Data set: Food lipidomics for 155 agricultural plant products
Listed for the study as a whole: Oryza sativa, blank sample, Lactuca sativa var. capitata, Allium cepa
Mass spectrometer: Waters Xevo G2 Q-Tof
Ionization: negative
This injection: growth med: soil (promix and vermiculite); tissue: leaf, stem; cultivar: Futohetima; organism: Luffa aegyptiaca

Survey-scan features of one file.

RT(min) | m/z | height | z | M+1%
0.54 | 253.0019 | 2.7e2 | - | -
0.54 | 187.8644 | 2.5e2 | - | -
0.54 | 256.9593 | 2.4e2 | - | -
0.54 | 134.0371 | 2.0e2 | - | -
0.55 | 223.8423 | 2.3e2 | - | -
0.55 | 299.8655 | 2.2e2 | - | -
0.55 | 158.9768 | 3.4e2 | - | -
0.55 | 144.9236 | 2.3e2 | - | -
0.55 | 217.8563 | 2.2e2 | - | -
0.56 | 842.4545 | 4.0e2 | - | -
0.57 | 221.8439 | 7.8e2 | - | -
0.57 | 137.0057 | 2.0e2 | - | -
0.57 | 125.8747 | 3.3e2 | - | -
0.58 | 107.0264 | 2.0e2 | - | -
0.58 | 255.8252 | 6.1e2 | - | -
0.59 | 160.8430 | 3.0e2 | - | -
0.60 | 144.8800 | 3.9e2 | - | -
0.60 | 137.0099 | 3.3e2 | - | -
0.60 | 259.8179 | 2.5e2 | - | -
0.60 | 309.2095 | 2.2e2 | - | -
0.60 | 210.9495 | 3.4e2 | - | -
0.61 | 158.9751 | 3.0e2 | - | -
0.61 | 142.8831 | 2.6e2 | - | -
0.62 | 322.7172 | 5.1e2 | - | -
0.62 | 445.0751 | 3.9e2 | - | -
0.62 | 134.8606 | 2.8e2 | - | -
0.62 | 144.8833 | 2.3e2 | - | -
0.62 | 180.8410 | 7.3e2 | - | -
0.62 | 178.9743 | 3.0e2 | - | -
0.62 | 136.0517 | 2.8e2 | - | -
0.63 | 503.1159 | 3.2e2 | - | -
0.63 | 320.7164 | 2.8e2 | - | -
0.63 | 263.8864 | 2.6e2 | - | -
0.65 | 162.8386 | 2.9e2 | - | -
0.65 | 303.9411 | 2.1e2 | - | -
0.66 | 255.8224 | 7.4e2 | - | -
0.66 | 210.9454 | 3.5e2 | - | -
0.66 | 195.8112 | 5.8e2 | - | -
0.67 | 199.8042 | 4.5e2 | - | -
0.67 | 341.0864 | 3.1e2 | - | -
0.67 | 141.8686 | 2.2e2 | - | -
0.67 | 158.9733 | 2.0e2 | - | -
0.68 | 445.0807 | 3.3e2 | - | -
0.68 | 299.8669 | 2.6e2 | - | -
0.68 | 309.2059 | 5.0e2 | 1 | 29
0.68 | 261.8923 | 3.2e2 | - | -
0.69 | 144.8801 | 2.1e2 | - | -
0.70 | 160.8400 | 3.6e2 | - | -
0.70 | 107.0271 | 3.6e2 | - | -
0.70 | 210.9511 | 2.8e2 | - | -
0.70 | 693.3855 | 2.5e2 | - | -
0.70 | 178.9783 | 2.2e2 | - | -
0.70 | 109.0409 | 6.7e2 | - | -
0.71 | 160.8442 | 3.2e2 | - | -
0.71 | 263.8924 | 2.0e2 | - | -
0.72 | 320.7200 | 4.6e2 | - | -
0.72 | 257.8232 | 5.0e2 | - | -
0.72 | 158.9774 | 4.3e2 | - | -
0.73 | 144.9213 | 3.0e2 | - | -
0.73 | 127.8662 | 2.3e2 | - | -
0.74 | 309.2060 | 3.7e2 | - | -
0.75 | 461.1124 | 2.4e2 | - | -
0.75 | 214.8778 | 2.2e2 | - | -
0.75 | 142.8830 | 2.2e2 | - | -
0.76 | 123.0568 | 4.3e2 | - | -
0.76 | 178.9815 | 2.7e2 | - | -
0.76 | 257.8193 | 4.9e2 | - | -
0.76 | 297.8727 | 3.8e2 | - | -
0.76 | 322.7160 | 2.9e2 | - | -
0.77 | 259.8184 | 2.3e2 | - | -
0.77 | 207.8375 | 2.1e2 | - | -
0.78 | 106.0418 | 2.5e2 | - | -
0.78 | 261.8912 | 5.0e2 | - | -
0.78 | 144.8822 | 2.8e2 | - | -
0.79 | 187.8635 | 2.4e2 | - | -
0.79 | 221.8418 | 7.3e2 | - | -
0.79 | 160.8405 | 3.0e2 | - | -
0.79 | 189.8586 | 2.6e2 | - | -
0.80 | 341.1023 | 2.4e2 | - | -
0.80 | 136.0513 | 2.6e2 | - | -
0.81 | 257.8230 | 6.7e2 | - | -
0.81 | 195.8139 | 5.2e2 | - | -
0.82 | 261.8950 | 5.5e2 | - | -
0.82 | 199.8034 | 4.0e2 | - | -
0.82 | 320.7202 | 3.6e2 | - | -
0.82 | 120.0603 | 2.2e2 | - | -
0.82 | 299.8622 | 2.1e2 | - | -
0.82 | 144.9268 | 4.1e2 | - | -
0.82 | 445.0775 | 2.9e2 | - | -
0.84 | 160.8442 | 3.0e2 | - | -
0.85 | 107.0281 | 2.3e2 | - | -
0.85 | 109.0408 | 6.6e2 | - | -
0.85 | 106.0378 | 3.4e2 | - | -
0.85 | 257.8170 | 4.5e2 | - | -
0.85 | 178.9782 | 2.1e2 | - | -
0.86 | 259.8216 | 2.7e2 | - | -
0.87 | 679.4035 | 3.8e2 | - | -
0.87 | 305.9394 | 2.4e2 | - | -
0.88 | 291.1969 | 3.1e2 | - | -
0.88 | 162.8347 | 2.9e2 | - | -
0.88 | 137.0088 | 2.8e2 | - | -
0.88 | 223.8342 | 2.1e2 | - | -
0.89 | 320.7135 | 3.4e2 | - | -
0.89 | 669.4559 | 2.0e2 | - | -
0.89 | 144.9247 | 3.1e2 | - | -
0.90 | 158.9735 | 2.2e2 | - | -
0.90 | 199.8072 | 5.6e2 | - | -
0.91 | 503.1177 | 3.2e2 | - | -
0.91 | 160.8461 | 3.1e2 | - | -
0.91 | 144.8784 | 3.0e2 | - | -
0.91 | 178.9795 | 2.4e2 | - | -
0.92 | 144.9182 | 2.3e2 | - | -
0.92 | 320.7187 | 3.6e2 | - | -
0.92 | 125.8754 | 2.3e2 | - | -
0.93 | 199.8069 | 4.8e2 | - | -
0.93 | 679.4089 | 3.4e2 | - | -
0.94 | 669.4465 | 2.1e2 | - | -
0.94 | 148.0542 | 3.3e2 | - | -
0.95 | 109.0421 | 4.6e2 | - | -
0.95 | 257.8200 | 4.3e2 | - | -
0.95 | 305.9385 | 3.4e2 | - | -
0.96 | 256.9555 | 2.3e2 | - | -
0.96 | 123.0563 | 2.8e2 | - | -
0.96 | 127.8714 | 2.6e2 | - | -
0.97 | 299.8686 | 2.4e2 | - | -
0.97 | 141.8707 | 2.3e2 | - | -
0.97 | 755.4103 | 2.1e2 | - | -
0.98 | 299.8644 | 2.9e2 | - | -
0.98 | 206.9679 | 3.1e2 | - | -
0.99 | 320.7219 | 3.6e2 | - | -
0.99 | 160.8413 | 6.0e2 | 1 | 11
0.99 | 322.7163 | 3.8e2 | - | -
0.99 | 168.8867 | 2.5e2 | - | -
1.00 | 257.8203 | 6.6e2 | - | -
1.00 | 263.8940 | 2.3e2 | - | -
1.01 | 255.8239 | 7.8e2 | - | -
1.01 | 261.8938 | 3.8e2 | - | -
1.01 | 210.9485 | 3.1e2 | - | -
1.02 | 162.8405 | 6.0e2 | - | -
1.03 | 197.8076 | 6.8e2 | - | -
1.03 | 123.0552 | 2.7e2 | - | -
1.03 | 144.9215 | 2.6e2 | - | -
1.04 | 263.8894 | 2.1e2 | - | -
1.05 | 297.8659 | 3.0e2 | - | -
1.05 | 127.8715 | 2.1e2 | - | -
1.06 | 669.4488 | 2.4e2 | - | -
1.07 | 106.0413 | 2.0e2 | - | -
1.07 | 160.8467 | 2.5e2 | - | -
1.08 | 137.0309 | 2.6e2 | - | -
1.08 | 303.9439 | 2.4e2 | - | -
1.09 | 180.8428 | 6.1e2 | - | -
1.09 | 134.0346 | 2.5e2 | - | -
1.10 | 158.9763 | 5.1e2 | - | -
1.10 | 297.8692 | 3.0e2 | - | -
1.10 | 187.8593 | 2.5e2 | - | -
1.11 | 210.9513 | 2.4e2 | - | -
1.11 | 199.8087 | 4.2e2 | - | -
1.11 | 277.1836 | 3.4e2 | - | -
1.11 | 145.9280 | 2.6e2 | - | -
1.11 | 261.8959 | 2.6e2 | - | -
1.11 | 671.4640 | 2.1e2 | - | -
1.12 | 195.9071 | 3.3e2 | - | -
1.12 | 110.0392 | 2.8e2 | - | -
1.12 | 160.8444 | 3.0e2 | - | -
1.12 | 106.0396 | 3.0e2 | - | -
1.13 | 263.8924 | 3.7e2 | - | -
1.13 | 137.0104 | 3.4e2 | - | -
1.13 | 142.8862 | 2.0e2 | - | -
1.13 | 144.9222 | 4.1e2 | - | -
1.13 | 134.8958 | 2.6e2 | - | -
1.14 | 210.9507 | 2.5e2 | - | -
1.14 | 322.7152 | 2.8e2 | - | -
1.14 | 259.8129 | 2.7e2 | - | -
1.14 | 107.0229 | 2.5e2 | - | -
1.15 | 180.8402 | 7.0e2 | - | -
1.15 | 257.8213 | 6.9e2 | - | -
1.15 | 127.8693 | 2.0e2 | - | -
1.15 | 669.4565 | 2.3e2 | - | -
1.15 | 660.4089 | 3.1e2 | - | -
1.16 | 261.8950 | 3.3e2 | - | -
1.17 | 158.9741 | 4.0e2 | - | -
1.17 | 207.8333 | 2.2e2 | - | -
1.17 | 162.8364 | 2.1e2 | - | -
1.17 | 162.8411 | 2.8e2 | - | -
1.18 | 255.8231 | 5.6e2 | - | -
1.18 | 277.1819 | 3.1e2 | - | -
1.18 | 125.8723 | 2.9e2 | - | -
1.18 | 136.0524 | 2.9e2 | - | -
1.18 | 146.9643 | 2.4e2 | - | -
1.18 | 180.8435 | 5.2e2 | - | -
1.18 | 291.1967 | 3.2e2 | - | -
1.18 | 659.4189 | 3.2e2 | - | -
1.19 | 324.7106 | 3.8e2 | - | -
1.19 | 669.4527 | 2.7e2 | - | -
1.19 | 187.8621 | 2.5e2 | - | -
1.19 | 127.8712 | 2.4e2 | - | -
1.19 | 134.8920 | 2.0e2 | - | -
1.20 | 144.9206 | 3.6e2 | - | -
1.20 | 119.0271 | 2.6e2 | - | -
1.20 | 339.9159 | 2.1e2 | - | -
